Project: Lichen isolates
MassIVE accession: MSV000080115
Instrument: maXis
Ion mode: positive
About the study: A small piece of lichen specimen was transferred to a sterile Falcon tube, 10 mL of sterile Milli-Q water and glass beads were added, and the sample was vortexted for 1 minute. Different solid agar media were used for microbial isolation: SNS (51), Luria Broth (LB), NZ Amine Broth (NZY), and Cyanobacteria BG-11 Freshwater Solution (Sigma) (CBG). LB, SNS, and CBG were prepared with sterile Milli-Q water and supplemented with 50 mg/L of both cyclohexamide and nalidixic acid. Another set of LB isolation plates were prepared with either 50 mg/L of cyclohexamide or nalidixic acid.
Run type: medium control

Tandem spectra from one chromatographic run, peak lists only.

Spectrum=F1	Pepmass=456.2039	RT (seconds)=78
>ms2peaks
	132.1027; 20
	143.0302; 13
	210.1100; 14
	212.1290; 18
	230.1380; 15
	258.1346; 33
	260.0579; 12
	268.1035; 12
	276.1417; 31
	277.1442; 14
	326.0428; 21
	380.0564; 14
	438.1924; 100
	439.1987; 18
END

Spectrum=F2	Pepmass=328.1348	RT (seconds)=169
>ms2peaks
	120.0782; 15
	132.0790; 11
	161.0695; 8
	166.0863; 15
	178.0843; 8
	186.0986; 7
	192.0372; 8
	230.1581; 9
	254.9417; 10
	264.1267; 21
	286.2854; 8
	310.1270; 100
	311.1349; 21
	325.2625; 9
END

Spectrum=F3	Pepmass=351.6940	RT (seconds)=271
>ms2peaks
	131.0813; 96
	136.0566; 96
	152.0611; 100
	175.1185; 70
	252.0904; 94
	309.8364; 67
	310.1553; 69
	315.1421; 73
	316.1676; 72
	316.7344; 67
	326.6543; 67
	343.1806; 70
	344.8178; 82
	349.8365; 69
END

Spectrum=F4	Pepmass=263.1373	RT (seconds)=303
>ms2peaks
	120.0829; 4
	166.0867; 5
	217.1355; 3
	243.1315; 3
	261.1309; 62
	263.1391; 100
END

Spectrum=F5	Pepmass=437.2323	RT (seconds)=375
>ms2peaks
	142.0905; 8
	166.0869; 11
	169.1533; 8
	188.0752; 8
	273.7169; 9
	292.1204; 8
	306.1227; 8
	332.6557; 8
	349.6904; 8
	410.1984; 8
	415.9263; 8
	433.1824; 9
	433.8703; 8
	437.2354; 100
END

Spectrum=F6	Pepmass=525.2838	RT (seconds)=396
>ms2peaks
	139.0537; 12
	228.1462; 11
	244.1275; 11
	363.2032; 12
	437.2233; 11
	442.1815; 11
	452.2155; 11
	472.0328; 11
	519.5540; 11
	520.5980; 12
	522.7276; 17
	522.7973; 11
	522.9302; 11
	525.2896; 100
END

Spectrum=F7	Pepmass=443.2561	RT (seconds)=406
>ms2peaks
	201.1231; 9
	221.0498; 12
	228.1638; 14
	233.1250; 100
	234.1263; 27
	348.2218; 11
	362.6944; 10
	370.1541; 10
	385.6804; 11
	389.6776; 10
	407.1487; 10
	424.0555; 12
	437.1725; 13
	441.2376; 13
END

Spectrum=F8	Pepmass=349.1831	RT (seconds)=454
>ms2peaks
	129.1014; 7
	146.1042; 8
	148.1151; 6
	185.1140; 100
	186.1181; 21
	187.1219; 8
	197.0676; 6
	213.1352; 6
	229.1057; 6
	272.0631; 6
	283.1620; 6
	287.1379; 6
	317.1124; 6
	349.1824; 18
END

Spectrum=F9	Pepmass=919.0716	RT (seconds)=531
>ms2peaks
	289.0161; 38
	341.9306; 37
	538.9802; 40
	546.7477; 57
	565.8626; 42
	677.9734; 100
	701.7374; 45
	739.9199; 38
	751.6166; 46
	789.9940; 48
	792.0054; 46
	792.6777; 45
	892.3412; 39
	916.8663; 45
END

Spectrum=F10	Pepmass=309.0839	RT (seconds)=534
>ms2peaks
	158.1455; 4
	206.0838; 12
	217.0747; 6
	220.8992; 5
	234.0827; 9
	235.0880; 11
	236.0761; 5
	263.0801; 25
	264.0898; 7
	280.0927; 5
	281.0908; 12
	291.0768; 19
	292.0848; 9
	309.0874; 100
END

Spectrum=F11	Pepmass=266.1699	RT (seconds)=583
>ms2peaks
	133.0710; 5
	193.0869; 7
	197.0844; 6
	208.9082; 6
	209.2593; 7
	227.8812; 6
	232.0949; 5
	254.2750; 6
	266.1718; 100
END

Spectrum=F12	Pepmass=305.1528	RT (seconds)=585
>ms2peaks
	74.0866; 78
	102.0565; 70
	148.8669; 63
	159.9677; 68
	197.1290; 87
	235.8974; 65
	237.0728; 63
	239.8851; 75
	247.1277; 75
	263.8979; 78
	278.1437; 97
	284.0031; 67
	296.2339; 100
	303.1714; 77
END

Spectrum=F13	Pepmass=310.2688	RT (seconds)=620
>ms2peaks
	100.9017; 8
	105.0377; 5
	235.9527; 6
	238.0607; 7
	239.2691; 6
	240.7616; 7
	244.9768; 6
	266.1244; 5
	310.2708; 100
END

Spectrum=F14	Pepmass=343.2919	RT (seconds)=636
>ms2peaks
	125.1008; 10
	127.0047; 8
	183.1723; 8
	185.0876; 10
	236.9597; 7
	240.2313; 100
	241.2380; 34
	242.2433; 7
	272.9077; 8
	329.1009; 10
	333.3389; 7
	341.2195; 8
	341.2599; 8
	343.2964; 7
END

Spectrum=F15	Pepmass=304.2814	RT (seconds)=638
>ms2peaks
	171.1239; 5
	178.1913; 4
	178.9786; 4
	180.1602; 4
	194.9139; 5
	228.2331; 4
	233.8205; 4
	238.9738; 4
	243.2355; 5
	256.0811; 4
	256.2592; 16
	257.2660; 6
	262.3037; 5
	304.2834; 100
END

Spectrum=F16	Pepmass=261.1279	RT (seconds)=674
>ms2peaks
	139.8645; 9
	171.8772; 6
	172.9513; 8
	197.0678; 8
	203.0527; 6
	215.8843; 7
	215.9720; 8
	220.9021; 6
	238.9184; 8
	259.1307; 19
	259.1863; 6
	261.1302; 100
END

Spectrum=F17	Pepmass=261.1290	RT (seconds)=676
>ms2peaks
	131.8981; 9
	171.0280; 5
	185.1553; 6
	189.8675; 6
	203.8987; 7
	208.9371; 7
	218.0772; 6
	219.9889; 7
	242.0729; 6
	258.9620; 6
	259.1296; 26
	261.1306; 100
END

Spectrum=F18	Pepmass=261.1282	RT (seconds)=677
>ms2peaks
	100.9497; 8
	101.9199; 8
	122.0872; 5
	136.0679; 5
	159.0804; 5
	162.0035; 6
	201.0298; 5
	203.0526; 5
	233.8753; 7
	259.1335; 19
	261.1297; 100
END

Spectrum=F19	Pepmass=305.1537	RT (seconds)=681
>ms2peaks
	141.1313; 10
	156.8466; 7
	165.7921; 9
	183.0380; 8
	220.9908; 9
	231.0198; 8
	236.9045; 8
	249.1533; 8
	263.9010; 8
	265.9167; 8
	270.9875; 8
	288.1981; 10
	303.1146; 10
	305.1553; 100
END

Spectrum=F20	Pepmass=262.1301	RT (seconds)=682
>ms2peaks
	143.9925; 81
	182.9061; 76
	223.1381; 63
	260.3153; 44
	262.1335; 100
END

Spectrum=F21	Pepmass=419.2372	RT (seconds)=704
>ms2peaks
	140.0764; 6
	173.0821; 7
	185.0848; 7
	216.8620; 5
	279.8594; 6
	287.8974; 5
	314.9366; 8
	325.6975; 6
	359.1667; 6
	360.8925; 7
	379.0217; 5
	379.2077; 6
	387.8412; 6
	419.2407; 100
END

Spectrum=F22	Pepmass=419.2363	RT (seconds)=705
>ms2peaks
	132.9748; 5
	172.0678; 6
	193.8402; 5
	227.0861; 6
	270.1497; 5
	281.7875; 5
	319.2182; 5
	337.8493; 5
	339.2189; 5
	348.9804; 6
	379.9487; 5
	393.7908; 5
	419.2405; 100
END

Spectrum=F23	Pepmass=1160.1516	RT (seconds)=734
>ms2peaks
	172.2034; 11
	185.0387; 11
	226.9538; 8
	236.2829; 9
	239.0321; 9
	239.1608; 100
	240.1633; 21
	241.1654; 9
	407.1487; 8
	689.3447; 9
	882.7064; 8
	936.6493; 9
	943.9882; 50
	1081.5829; 8
END

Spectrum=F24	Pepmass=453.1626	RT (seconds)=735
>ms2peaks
	146.9740; 9
	147.1164; 9
	182.8091; 8
	209.0866; 7
	239.1599; 100
	240.1666; 25
	257.1674; 8
	337.8671; 8
	373.9470; 6
	397.2180; 9
	406.2029; 10
	431.2459; 7
	438.3510; 7
	451.1697; 7
END

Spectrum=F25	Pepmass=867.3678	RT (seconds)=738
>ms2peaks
	453.1680; 100
	454.1714; 36
	455.1618; 12
	456.1757; 5
END

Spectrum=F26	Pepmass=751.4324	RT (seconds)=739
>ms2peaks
	320.8633; 4
	330.9669; 4
	337.2347; 100
	338.2379; 15
	437.1897; 41
	438.1979; 15
	439.2088; 6
	616.0955; 5
END

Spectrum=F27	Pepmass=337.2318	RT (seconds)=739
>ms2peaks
	125.1277; 3
	129.0500; 3
	169.0295; 3
	184.8794; 4
	195.0087; 3
	211.2656; 3
	232.8723; 3
	267.0414; 4
	267.2105; 4
	281.9348; 4
	305.7788; 4
	334.8237; 4
	335.2973; 3
	337.2354; 100
END

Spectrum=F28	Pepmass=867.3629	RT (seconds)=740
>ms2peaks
	453.1671; 100
	454.1714; 26
	455.1680; 12
END

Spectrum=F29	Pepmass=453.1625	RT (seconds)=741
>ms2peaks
	135.0021; 9
	139.0231; 7
	142.9579; 8
	238.1193; 9
	245.0985; 7
	287.2091; 8
	323.2633; 7
	361.7856; 8
	393.1984; 8
	395.0951; 8
	417.0235; 8
	435.2608; 7
	436.3286; 7
	453.1636; 100
END

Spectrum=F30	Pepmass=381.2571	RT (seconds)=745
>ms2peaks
	171.0640; 12
	173.0853; 4
	180.2003; 3
	220.9347; 4
	221.2365; 3
	277.2851; 5
	303.0213; 4
	325.1483; 4
	358.3940; 4
	359.2121; 4
	372.2674; 3
	375.7162; 5
	376.8860; 3
	381.2608; 100
END
